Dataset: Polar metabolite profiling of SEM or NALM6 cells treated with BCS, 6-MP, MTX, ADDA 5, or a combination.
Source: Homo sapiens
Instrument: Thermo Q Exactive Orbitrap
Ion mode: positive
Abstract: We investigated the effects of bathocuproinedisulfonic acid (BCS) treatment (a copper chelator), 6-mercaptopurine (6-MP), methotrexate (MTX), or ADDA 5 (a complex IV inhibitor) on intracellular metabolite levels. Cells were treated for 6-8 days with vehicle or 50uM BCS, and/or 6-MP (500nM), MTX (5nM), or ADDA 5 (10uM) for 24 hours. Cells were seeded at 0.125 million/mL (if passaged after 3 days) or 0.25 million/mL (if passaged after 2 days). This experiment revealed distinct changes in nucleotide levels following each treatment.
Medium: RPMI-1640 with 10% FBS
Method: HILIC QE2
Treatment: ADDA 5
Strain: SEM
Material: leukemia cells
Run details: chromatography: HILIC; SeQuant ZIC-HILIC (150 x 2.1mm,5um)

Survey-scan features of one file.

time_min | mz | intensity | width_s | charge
2.34 | 400.244 | 2.5e5 | 7 | -
2.34 | 516.009 | 2.5e5 | 10 | -
2.36 | 222.031 | 1.5e6 | 6 | -
2.36 | 283.175 | 1.3e6 | 7 | -
2.36 | 118.086 | 1.2e6 | 24 | -
2.36 | 300.201 | 1.1e6 | 9 | -
2.36 | 248.103 | 9.3e5 | 13 | -
2.36 | 261.134 | 7.6e5 | 10 | -
2.36 | 73.076 | 6.3e5 | 24 | -
2.36 | 427.095 | 6.2e5 | 9 | -
2.36 | 196.108 | 4.7e5 | 10 | -
2.36 | 506.086 | 4.7e5 | 10 | -
2.36 | 361.114 | 4.0e5 | 7 | -
2.36 | 247.119 | 2.7e5 | 15 | -
2.36 | 214.180 | 2.5e5 | 25 | -
2.36 | 233.092 | 2.5e5 | 13 | -
2.39 | 445.052 | 1.7e6 | 6 | -
2.39 | 398.047 | 1.4e6 | 4 | -
2.39 | 198.149 | 1.2e6 | 6 | -
2.39 | 435.150 | 1.1e6 | 7 | -
2.39 | 529.048 | 1.1e6 | 6 | -
2.39 | 419.155 | 1.1e6 | 6 | -
2.39 | 350.080 | 1.1e6 | 6 | -
2.39 | 261.087 | 1.0e6 | 7 | -
2.39 | 309.108 | 7.8e5 | 7 | 1
2.39 | 269.076 | 7.5e5 | 6 | -
2.39 | 347.084 | 7.2e5 | 7 | -
2.39 | 269.113 | 7.1e5 | 7 | -
2.39 | 336.082 | 6.9e5 | 7 | -
2.39 | 174.149 | 6.9e5 | 7 | -
2.39 | 297.107 | 6.5e5 | 9 | -
2.39 | 176.082 | 6.2e5 | 9 | -
2.39 | 164.082 | 5.8e5 | 18 | -
2.39 | 294.108 | 5.3e5 | 6 | -
2.39 | 313.102 | 5.2e5 | 6 | -
2.39 | 179.082 | 4.9e5 | 9 | -
2.39 | 552.093 | 4.8e5 | 7 | -
2.39 | 254.077 | 4.5e5 | 7 | -
2.39 | 207.018 | 4.3e5 | 18 | -
2.39 | 167.073 | 4.2e5 | 21 | -
2.39 | 296.123 | 3.9e5 | 12 | -
2.39 | 219.057 | 3.7e5 | 7 | -
2.39 | 220.108 | 3.6e5 | 13 | -
2.39 | 814.686 | 3.4e5 | 32 | -
2.39 | 264.097 | 3.3e5 | 6 | -
2.39 | 216.123 | 3.3e5 | 9 | -
2.39 | 307.092 | 3.2e5 | 9 | -
2.39 | 84.620 | 3.1e5 | 15 | -
2.39 | 311.087 | 3.1e5 | 21 | -
2.39 | 815.633 | 2.8e5 | 27 | -
2.39 | 81.394 | 2.4e5 | 10 | -
2.39 | 757.554 | 2.3e5 | 12 | -
2.39 | 522.081 | 2.1e5 | 21 | -
2.41 | 101.035 | 1.6e6 | 9 | -
2.41 | 115.050 | 1.6e6 | 6 | -
2.41 | 341.097 | 1.6e6 | 6 | 1
2.41 | 76.039 | 1.6e6 | 7 | -
2.41 | 107.060 | 1.6e6 | 6 | -
2.41 | 100.087 | 1.3e6 | 6 | -
2.41 | 82.053 | 1.3e6 | 18 | -
2.41 | 74.060 | 1.2e6 | 25 | -
2.41 | 99.092 | 9.1e5 | 6 | -
2.41 | 150.079 | 8.3e5 | 4 | -
2.41 | 147.055 | 8.2e5 | 10 | -
2.41 | 419.119 | 7.9e5 | 6 | -
2.41 | 135.055 | 7.6e5 | 19 | -
2.41 | 266.113 | 7.3e5 | 9 | -
2.41 | 255.061 | 7.0e5 | 6 | -
2.41 | 280.092 | 7.0e5 | 10 | -
2.41 | 295.092 | 6.6e5 | 13 | -
2.41 | 322.103 | 6.3e5 | 6 | -
2.41 | 485.111 | 6.0e5 | 4 | -
2.41 | 119.060 | 5.5e5 | 10 | -
2.41 | 159.055 | 5.0e5 | 7 | -
2.41 | 89.071 | 4.7e5 | 22 | -
2.41 | 333.155 | 4.5e5 | 13 | -
2.41 | 84.064 | 4.3e5 | 9 | -
2.41 | 131.060 | 4.1e5 | 7 | -
2.41 | 282.108 | 4.0e5 | 10 | -
2.41 | 206.092 | 3.9e5 | 28 | -
2.41 | 310.103 | 3.7e5 | 6 | -
2.41 | 217.108 | 3.1e5 | 44 | -
2.41 | 109.063 | 2.6e5 | 25 | -
2.41 | 127.098 | 2.4e5 | 28 | -
2.44 | 404.075 | 6.2e5 | 7 | -
2.44 | 210.070 | 3.0e5 | 16 | -
2.44 | 108.068 | 2.5e5 | 22 | -
2.46 | 171.113 | 6.7e5 | 25 | -
2.49 | 82.048 | 2.3e5 | 16 | -
2.49 | 126.087 | 2.0e5 | 15 | -
2.49 | 178.061 | 1.9e5 | 13 | -
2.49 | 200.093 | 1.6e5 | 7 | -
2.49 | 124.072 | 1.5e5 | 7 | -
2.51 | 99.079 | 1.5e6 | 12 | -
2.51 | 98.047 | 8.6e5 | 12 | -
2.51 | 221.056 | 6.7e5 | 6 | -
2.51 | 138.079 | 5.2e5 | 15 | -
2.53 | 124.093 | 1.3e6 | 13 | -
2.53 | 208.108 | 5.5e5 | 22 | -
2.53 | 239.085 | 3.2e5 | 19 | -
